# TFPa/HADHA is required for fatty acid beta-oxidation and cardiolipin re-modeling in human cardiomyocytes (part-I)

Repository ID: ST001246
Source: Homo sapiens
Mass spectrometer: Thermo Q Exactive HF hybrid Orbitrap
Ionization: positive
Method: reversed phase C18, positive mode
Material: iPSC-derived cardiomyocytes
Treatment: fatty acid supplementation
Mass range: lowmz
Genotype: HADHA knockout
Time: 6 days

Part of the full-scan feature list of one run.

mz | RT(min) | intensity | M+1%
399.3577 | 0.58 | 3.6e5 | 26
272.2219 | 0.58 | 2.3e5 | -
288.9215 | 0.58 | 1.9e5 | -
357.3108 | 0.59 | 2.5e6 | 20
356.2901 | 0.59 | 3.5e5 | -
351.3002 | 0.59 | 2.4e5 | -
366.2635 | 0.59 | 2.4e5 | -
277.2159 | 0.59 | 2.3e5 | -
350.2093 | 0.59 | 1.9e5 | -
314.2683 | 0.59 | 9.7e5 | 17
391.3163 | 0.59 | 7.7e5 | 21
368.2405 | 0.59 | 2.9e5 | -
386.2896 | 0.60 | 9.9e5 | 23
269.2018 | 0.60 | 5.6e5 | 21
210.1486 | 0.60 | 5.3e5 | -
220.9342 | 0.60 | 2.3e5 | -
373.3057 | 0.61 | 2.1e6 | 24
350.2298 | 0.61 | 1.1e6 | -
310.2372 | 0.61 | 1.1e6 | -
328.2477 | 0.61 | 1.0e6 | -
332.2192 | 0.61 | 6.0e5 | -
319.2736 | 0.61 | 3.1e5 | -
505.4100 | 0.62 | 7.1e5 | -
444.2956 | 0.62 | 5.6e5 | -
436.3163 | 0.62 | 2.4e6 | -
361.2354 | 0.62 | 2.1e6 | -
796.5683 | 0.62 | 2.1e6 | 64
435.3321 | 0.62 | 9.2e5 | -
420.2968 | 0.62 | 8.8e5 | -
407.3013 | 0.62 | 3.8e5 | -
225.1960 | 0.63 | 2.0e6 | -
368.2791 | 0.64 | 2.0e6 | 32
412.3054 | 0.65 | 2.5e6 | 16
131.1623 | 0.65 | 5.5e5 | -
274.2737 | 0.66 | 2.1e5 | -
460.2692 | 0.67 | 6.2e5 | 33
432.2377 | 0.67 | 6.2e5 | -
259.1472 | 0.67 | 4.5e5 | 19
415.2111 | 0.67 | 4.0e5 | -
292.2269 | 0.67 | 1.3e6 | 22
355.2952 | 0.67 | 6.6e5 | 17
156.1131 | 0.67 | 6.6e5 | -
172.1695 | 0.67 | 2.0e5 | -
407.3013 | 0.68 | 1.8e6 | 24
214.0993 | 0.68 | 4.7e5 | -
386.2896 | 0.69 | 5.1e5 | 33
253.0825 | 0.69 | 3.0e5 | -
363.2615 | 0.70 | 1.3e6 | -
214.0737 | 0.70 | 2.5e5 | -
428.3843 | 0.71 | 1.6e6 | 23
339.2277 | 0.71 | 5.3e5 | -
442.4000 | 0.71 | 4.9e5 | -
385.3171 | 0.71 | 4.2e5 | -
214.2522 | 0.71 | 1.2e6 | -
288.2894 | 0.71 | 6.1e5 | -
384.2852 | 0.71 | 4.5e5 | 7
403.3892 | 0.71 | 3.0e5 | -
298.2739 | 0.72 | 2.3e6 | 16
241.1731 | 0.72 | 1.4e6 | -
377.3372 | 0.72 | 1.2e6 | 26
332.2794 | 0.72 | 9.2e5 | 20
172.1331 | 0.72 | 6.5e5 | -
354.2613 | 0.72 | 4.8e5 | -
388.3170 | 0.72 | 4.5e5 | -
343.2591 | 0.72 | 2.7e5 | -
359.3266 | 0.73 | 2.5e6 | 22
336.2506 | 0.73 | 1.6e6 | 17
375.3215 | 0.73 | 8.8e5 | 27
254.2477 | 0.73 | 6.4e5 | -
272.2581 | 0.73 | 3.3e5 | -
391.3164 | 0.73 | 2.8e5 | -
317.3160 | 0.73 | 2.8e5 | -
409.2806 | 0.74 | 2.5e6 | -
479.3589 | 0.74 | 2.2e6 | -
373.3056 | 0.74 | 2.1e6 | 19
292.2268 | 0.74 | 1.8e6 | 19
334.2349 | 0.74 | 1.8e6 | 16
313.3211 | 0.74 | 1.7e6 | -
280.2633 | 0.74 | 1.6e6 | 21
412.3056 | 0.74 | 1.4e6 | -
261.2211 | 0.74 | 1.3e6 | 25
339.3004 | 0.74 | 1.2e6 | -
350.2299 | 0.74 | 1.2e6 | 16
437.3117 | 0.74 | 1.1e6 | -
276.2321 | 0.74 | 9.6e5 | -
343.3320 | 0.74 | 8.9e5 | -
493.3748 | 0.74 | 8.6e5 | -
316.2245 | 0.74 | 7.8e5 | -
270.2425 | 0.74 | 7.7e5 | -
383.3630 | 0.74 | 7.2e5 | -
340.2950 | 0.74 | 7.0e5 | -
385.3421 | 0.74 | 5.9e5 | -
212.1645 | 0.74 | 5.4e5 | -
320.2559 | 0.74 | 4.9e5 | -
420.3098 | 0.74 | 4.6e5 | -
352.2459 | 0.74 | 4.0e5 | -
277.2162 | 0.74 | 3.8e5 | -
436.3041 | 0.74 | 3.6e5 | -
399.3580 | 0.74 | 3.5e5 | -
315.3005 | 0.74 | 3.3e5 | -
297.2616 | 0.74 | 3.2e5 | -
333.3108 | 0.74 | 3.0e5 | -
397.3785 | 0.74 | 2.8e5 | -
356.2901 | 0.74 | 2.7e5 | -
243.2108 | 0.74 | 2.5e5 | -
334.2147 | 0.74 | 2.4e5 | -
323.3053 | 0.74 | 2.3e5 | -
481.3644 | 0.74 | 2.0e5 | -
305.2587 | 0.74 | 2.0e5 | -
170.1174 | 0.74 | 1.9e5 | -
350.2540 | 0.75 | 3.2e5 | 11
278.8931 | 0.77 | 2.2e5 | -
198.1766 | 0.77 | 2.2e5 | -
331.2166 | 0.78 | 6.5e5 | 32
415.3245 | 0.79 | 1.3e6 | 14
356.2903 | 0.81 | 1.8e5 | -
412.3054 | 0.81 | 3.4e5 | 24
312.2530 | 0.81 | 2.8e5 | -
357.3109 | 0.82 | 1.6e6 | 24
334.2350 | 0.82 | 7.5e5 | 19
341.2433 | 0.83 | 3.9e5 | 22
386.3011 | 0.85 | 3.0e5 | -
385.3422 | 0.85 | 2.8e5 | -
462.3190 | 0.86 | 2.3e5 | -
167.0127 | 0.86 | 2.2e5 | -
160.0227 | 0.87 | 2.3e5 | -
277.2160 | 0.88 | 2.2e5 | 15
438.3211 | 0.89 | 1.9e6 | 28
339.3004 | 0.89 | 1.3e6 | 20
342.3108 | 0.89 | 1.1e6 | 13
316.2252 | 0.89 | 8.1e5 | 20
336.2301 | 0.89 | 2.9e5 | 24
357.3220 | 0.89 | 2.8e5 | 22
146.9802 | 0.89 | 2.1e5 | -
381.3471 | 0.90 | 3.0e5 | 19
464.3368 | 0.90 | 2.5e5 | 30
163.1327 | 0.92 | 2.6e6 | -
420.3102 | 0.92 | 5.1e5 | -
198.1765 | 0.92 | 2.4e5 | -
304.2996 | 0.92 | 1.7e6 | 24
243.2066 | 0.93 | 1.8e5 | -
308.2557 | 0.94 | 2.4e6 | 17
220.1306 | 0.94 | 1.8e6 | 10
556.2821 | 0.94 | 7.7e5 | 36
446.3261 | 0.94 | 6.0e5 | 28
533.2059 | 0.94 | 4.6e5 | 31
344.2583 | 0.94 | 3.8e5 | 28
298.2738 | 0.95 | 1.2e6 | 21
511.2241 | 0.95 | 7.1e5 | 29
228.1957 | 0.95 | 6.6e5 | 15
490.3523 | 0.95 | 4.3e5 | 25
133.1011 | 0.95 | 2.3e5 | -
214.1051 | 0.95 | 2.1e5 | -
169.1222 | 0.95 | 5.2e5 | -
583.5402 | 0.95 | 4.0e5 | 47
599.5353 | 0.95 | 2.4e5 | -
397.3139 | 0.96 | 1.5e6 | 15
385.3786 | 0.96 | 1.2e6 | 22
399.3940 | 0.96 | 5.8e5 | 27
294.2064 | 0.96 | 4.7e5 | -
615.5066 | 0.96 | 4.2e5 | 21
581.5244 | 0.96 | 3.1e5 | -
200.2007 | 0.96 | 2.9e5 | -
224.2006 | 0.96 | 2.3e5 | -
198.1487 | 0.96 | 2.1e5 | -
195.1226 | 0.96 | 1.9e5 | -
357.3471 | 0.96 | 1.8e5 | -
170.1538 | 0.96 | 1.8e5 | -
263.2367 | 0.97 | 2.4e6 | 18
617.5223 | 0.97 | 3.8e5 | 20
356.3158 | 0.97 | 3.4e5 | -
633.5169 | 0.97 | 2.9e5 | 27
371.3628 | 0.97 | 2.8e5 | -
297.2896 | 0.97 | 2.4e5 | -
184.1697 | 0.97 | 1.9e5 | -
438.3187 | 0.98 | 1.2e6 | -
245.2262 | 0.98 | 4.7e5 | -
214.1798 | 0.98 | 4.6e5 | -
129.1021 | 0.98 | 4.5e5 | -
496.2780 | 0.98 | 2.7e5 | -
172.1330 | 0.99 | 2.3e6 | 9
401.3732 | 0.99 | 1.2e6 | 24
158.1174 | 0.99 | 1.2e6 | -
415.3892 | 0.99 | 5.1e5 | -
352.2244 | 0.99 | 4.4e5 | -
387.3577 | 0.99 | 2.8e5 | -
412.3208 | 0.99 | 2.7e5 | -
373.3420 | 0.99 | 2.1e5 | -
394.2088 | 0.99 | 1.9e5 | -
422.3733 | 1.00 | 1.5e6 | 31
358.3060 | 1.00 | 1.3e6 | 5
278.2477 | 1.00 | 6.8e5 | 19
155.1065 | 1.00 | 3.8e5 | -
424.3324 | 1.00 | 3.3e5 | -
142.1590 | 1.00 | 2.1e5 | -
141.0909 | 1.00 | 1.9e5 | -
340.2957 | 1.02 | 1.2e6 | 16
206.1151 | 1.02 | 1.0e6 | -
544.3396 | 1.02 | 2.8e5 | -
354.3112 | 1.02 | 2.3e5 | -
